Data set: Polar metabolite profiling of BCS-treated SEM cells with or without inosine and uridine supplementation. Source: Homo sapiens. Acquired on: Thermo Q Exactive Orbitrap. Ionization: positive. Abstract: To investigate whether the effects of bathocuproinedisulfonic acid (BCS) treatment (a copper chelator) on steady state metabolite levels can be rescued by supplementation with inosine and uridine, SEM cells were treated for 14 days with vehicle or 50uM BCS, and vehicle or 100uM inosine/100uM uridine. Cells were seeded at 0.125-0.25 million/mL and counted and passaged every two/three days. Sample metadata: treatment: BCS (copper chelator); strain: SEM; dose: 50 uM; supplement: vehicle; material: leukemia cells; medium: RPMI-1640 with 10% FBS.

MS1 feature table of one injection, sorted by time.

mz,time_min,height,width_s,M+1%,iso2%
423.017,12.04,9.6e4,19,-,-
464.940,12.04,8.1e4,21,-,-
343.027,12.04,7.8e4,20,-,-
327.032,12.04,5.0e4,17,-,-
526.993,12.04,4.8e4,9,-,-
103.058,12.04,3.9e4,25,-,-
321.045,12.06,1.4e5,27,-,-
485.053,12.06,9.4e4,18,-,-
199.033,12.06,4.9e4,8,-,-
170.081,12.06,4.1e4,74,-,-
993.706,12.07,4.7e4,12,-,-
367.050,12.09,1.0e5,24,-,-
221.003,12.09,3.9e4,11,-,-
234.077,12.13,3.2e5,44,-,-
617.821,12.13,2.4e5,30,-,-
618.448,12.13,9.7e4,51,-,-
334.076,12.13,7.0e4,11,-,-
418.961,12.13,5.4e4,38,-,-
498.109,12.13,5.4e4,41,-,-
385.060,12.13,5.3e4,18,-,-
506.257,12.13,5.0e4,144,-,-
180.175,12.13,4.5e4,38,-,-
160.097,12.13,4.5e4,11,-,-
144.138,12.13,4.3e4,118,-,-
434.935,12.13,4.0e4,14,-,-
209.077,12.13,4.0e4,11,-,-
503.064,12.15,1.0e5,20,-,-
411.056,12.15,4.8e4,16,-,-
286.055,12.15,4.6e4,14,-,-
167.107,12.15,4.2e4,50,-,-
516.119,12.15,4.1e4,57,-,-
285.021,12.15,4.0e4,13,-,-
475.069,12.17,7.6e4,35,-,-
618.574,12.17,5.5e4,13,-,-
294.115,12.17,4.2e4,119,-,-
227.128,12.17,4.1e4,15,-,-
182.081,12.17,4.1e4,23,-,-
139.075,12.17,3.8e4,26,-,-
409.058,12.19,1.0e5,16,-,-
451.050,12.19,9.4e4,18,-,-
